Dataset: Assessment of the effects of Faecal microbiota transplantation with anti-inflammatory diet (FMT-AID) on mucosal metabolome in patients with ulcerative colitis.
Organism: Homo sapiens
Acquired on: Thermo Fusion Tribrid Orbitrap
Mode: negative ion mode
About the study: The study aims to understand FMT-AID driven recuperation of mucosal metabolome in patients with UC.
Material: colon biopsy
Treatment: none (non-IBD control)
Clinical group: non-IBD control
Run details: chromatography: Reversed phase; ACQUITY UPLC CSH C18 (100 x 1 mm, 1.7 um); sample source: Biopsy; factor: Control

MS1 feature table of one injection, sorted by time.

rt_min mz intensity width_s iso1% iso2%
10.23 232.9319 1.1e4 55 - -
10.23 371.1996 1.0e4 11 - -
10.23 266.1476 1.0e4 57 - -
10.26 466.1665 4.6e4 18 30 -
10.26 452.3148 4.0e4 16 - -
10.26 328.1622 1.8e4 69 - -
10.26 408.1611 1.6e4 23 - -
10.26 325.1727 1.6e4 37 - -
10.26 291.1966 1.5e4 7 - -
10.26 429.1594 1.5e4 11 - -
10.26 529.3136 1.5e4 45 - -
10.26 155.0016 1.5e4 78 - -
10.26 333.1354 1.3e4 71 - -
10.26 198.9316 1.2e4 39 - -
10.26 666.0602 1.1e4 27 - -
10.26 510.2528 8.7e3 11 - -
10.29 572.4818 9.1e4 64 44 30
10.29 380.2209 7.5e4 7 38 -
10.29 477.2497 4.9e4 9 - -
10.29 511.3041 2.3e4 80 - -
10.29 339.2539 2.0e4 16 - -
10.29 624.3392 1.8e4 25 - -
10.29 407.1875 1.7e4 77 - -
10.29 297.2074 1.5e4 21 - -
10.29 405.2413 1.1e4 16 - -
10.29 129.9756 9.5e3 14 - -
10.29 226.9661 8.9e3 18 - -
10.32 391.2257 1.1e5 141 - -
10.32 447.1344 1.0e5 75 - -
10.32 241.1810 9.3e4 9 - -
10.32 668.4568 7.8e4 50 46 -
10.32 285.2073 7.8e4 16 16 -
10.32 305.2124 7.4e4 9 - -
10.32 619.2892 7.2e4 82 - -
10.32 597.3049 6.4e4 77 31 -
10.32 571.2891 6.1e4 77 26 -
10.32 383.2229 6.0e4 9 - -
10.32 267.1439 5.5e4 77 - -
10.32 509.2886 5.3e4 142 - -
10.32 377.2730 3.6e4 68 - -
10.32 497.3487 3.2e4 11 - -
10.32 365.1404 2.6e4 39 - -
10.32 355.1952 2.4e4 87 - -
10.32 363.2542 2.1e4 32 - -
10.32 600.5041 1.9e4 59 - -
10.32 450.2706 1.8e4 36 - -
10.32 295.1375 1.7e4 77 - -
10.32 310.9313 1.5e4 27 - -
10.32 84.9905 1.4e4 153 - -
10.32 546.2821 1.3e4 64 - -
10.32 566.3469 1.2e4 25 - -
10.32 162.9823 1.2e4 126 - -
10.32 580.4950 1.1e4 23 - -
10.32 621.3063 1.1e4 32 - -
10.32 178.9489 1.1e4 18 - -
10.32 555.2731 8.8e3 28 - -
10.35 804.5773 1.1e5 41 49 18
10.35 327.1915 4.2e4 77 - -
10.35 393.1718 4.1e4 37 - -
10.35 165.0408 3.8e4 7 - -
10.35 91.0049 3.8e4 46 - -
10.35 323.1687 3.1e4 41 - -
10.35 523.2875 2.6e4 69 - -
10.35 723.5171 2.3e4 57 - -
10.35 776.5445 2.1e4 41 - -
10.35 831.5962 1.9e4 46 - -
10.35 540.3307 1.8e4 30 - -
10.35 829.5807 1.4e4 34 - -
10.35 626.5368 1.3e4 21 - -
10.35 494.2887 1.2e4 18 - -
10.35 235.9262 1.2e4 23 - -
10.35 297.1628 1.1e4 46 - -
10.35 183.1026 8.9e3 12 - -
10.38 626.3678 8.2e4 20 41 -
10.38 589.3498 4.8e4 7 - -
10.38 476.3148 2.7e4 16 - -
10.38 337.1331 2.6e4 12 - -
10.38 397.1906 2.0e4 12 - -
10.38 595.2892 1.9e4 87 - -
10.38 369.2284 1.4e4 12 - -
10.38 310.1781 1.3e4 61 - -
10.38 531.2729 1.3e4 109 - -
10.38 189.9315 1.2e4 39 - -
10.38 750.5289 9.7e3 14 - -
10.41 331.2046 9.7e4 7 - -
10.41 536.2996 6.4e4 12 - -
10.41 341.2334 4.2e4 9 - -
10.41 277.1810 4.1e4 12 - -
10.41 207.1027 2.4e4 9 - -
10.41 339.2151 2.4e4 9 - -
10.41 574.3128 2.0e4 14 - -
10.41 102.9333 1.6e4 48 - -
10.44 376.1556 5.5e4 9 - -
10.44 381.2647 2.6e4 12 - -
10.44 327.1639 1.9e4 110 - -
10.44 315.1274 1.2e4 20 - -
10.47 229.1810 6.9e4 9 - -
10.47 267.1967 6.5e4 9 - -
10.47 483.3189 5.9e4 9 - -
10.47 389.2545 2.2e4 39 - -
10.50 301.2174 5.4e4 7 - -
10.50 355.2046 5.2e4 9 - -
10.50 342.1992 1.6e4 80 - -
10.50 341.2698 1.5e4 11 - -
10.50 323.2230 1.3e4 43 - -
10.50 443.2265 1.1e4 9 - -
10.50 263.1655 1.0e4 7 - -
10.53 243.1967 1.0e5 9 - -
10.53 743.4132 3.6e4 9 - -
10.53 378.2417 2.3e4 14 - -
10.53 453.3224 1.7e4 9 - -
10.53 850.5613 1.7e4 32 - -
10.53 312.2262 1.6e4 14 - -
10.53 448.2470 1.6e4 12 - -
10.53 311.1076 1.3e4 61 - -
10.53 325.1192 1.1e4 46 - -
10.53 520.2681 1.0e4 11 - -
10.56 481.3535 2.8e4 21 - -
10.56 173.9261 2.4e4 23 - -
10.56 283.2281 2.2e4 18 - -
10.56 311.1580 2.1e4 69 - -
10.56 645.3283 1.1e4 9 - -
10.59 335.1717 8.3e4 7 - -
10.59 407.2569 4.1e4 25 - -
10.59 341.1794 4.0e4 93 - -
10.59 173.5394 3.7e4 18 - -
10.59 358.1450 2.7e4 7 - -
10.59 129.9362 1.6e4 23 - -
10.59 260.9164 1.2e4 32 - -
10.61 327.1802 1.1e5 73 - -
10.61 293.1795 1.1e5 71 15 -
10.61 522.2838 1.0e5 66 - -
10.61 375.2308 6.1e4 109 - -
10.61 722.5137 5.1e4 55 - -
10.61 403.2620 4.8e4 109 - -
10.61 401.2464 4.5e4 116 - -
10.61 330.2520 4.4e4 14 - -
10.61 485.1157 4.1e4 7 - -
10.61 370.2966 3.6e4 9 - -
10.61 612.3157 3.3e4 7 - -
10.61 586.3153 2.7e4 11 - -
10.61 584.5162 2.4e4 64 - -
10.61 409.2361 2.3e4 68 - -
10.61 854.5930 2.0e4 43 45 -
10.61 448.1379 2.0e4 87 - -
10.61 283.1375 1.9e4 86 - -
10.61 766.5399 1.5e4 82 - -
10.61 852.5773 1.5e4 53 - -
10.61 311.2300 1.5e4 43 - -
10.61 482.3033 1.3e4 85 - -
10.61 325.2499 1.3e4 30 - -
10.61 832.6073 1.2e4 11 - -
10.61 68.9955 1.0e4 23 - -
10.61 670.4621 9.4e3 12 - -
10.64 452.2784 1.2e5 9 - -
10.64 309.1747 7.8e4 75 - -
10.64 299.1489 6.7e4 87 - -
10.64 360.1607 6.0e4 7 - -
10.64 662.3317 5.1e4 7 - -
10.64 285.2436 5.0e4 11 - -
10.64 520.3774 4.8e4 30 33 -
10.64 830.5931 4.3e4 41 - -
10.64 459.2732 3.4e4 7 - -
10.64 415.2256 3.4e4 128 28 -
10.64 828.5777 3.1e4 36 - -
10.64 788.5457 3.1e4 116 49 -
10.64 620.2926 2.5e4 43 - -
10.64 556.3260 2.5e4 7 - -
10.64 409.2722 2.5e4 23 - -
10.64 249.1531 2.3e4 61 - -
10.64 371.2550 2.2e4 9 - -
10.64 484.2765 1.8e4 69 - -
10.64 550.3150 1.7e4 18 - -
10.64 510.2930 1.5e4 62 - -
10.64 471.2424 1.5e4 71 - -
10.64 355.3219 1.4e4 12 - -
10.64 337.2059 1.3e4 114 - -
10.64 479.3383 1.2e4 36 - -
10.64 325.1483 1.1e4 20 - -
10.64 433.2361 9.9e3 37 - -
10.64 339.1878 9.5e3 50 - -
10.64 467.2780 9.4e3 16 - -
10.67 91.0130 2.6e4 82 - -
10.67 311.1796 1.8e4 52 - -
10.67 552.3674 1.7e4 9 - -
10.67 405.2777 1.5e4 52 - -
10.67 325.1753 1.4e4 16 - -
10.67 666.0600 9.6e3 20 - -
10.70 606.3029 4.1e4 11 - -
10.70 365.2323 3.1e4 14 - -
10.70 518.2501 2.0e4 12 - -
10.70 279.1601 1.1e4 21 - -
10.73 372.3121 5.4e4 14 22 -
10.73 134.8945 3.1e4 30 - -
10.73 328.1835 2.5e4 71 - -
10.73 185.1183 1.2e4 52 - -
10.73 452.2869 1.1e4 41 - -
10.73 465.2985 1.0e4 50 - -
10.73 481.2569 9.5e3 21 - -
10.73 384.1609 8.7e3 11 - -
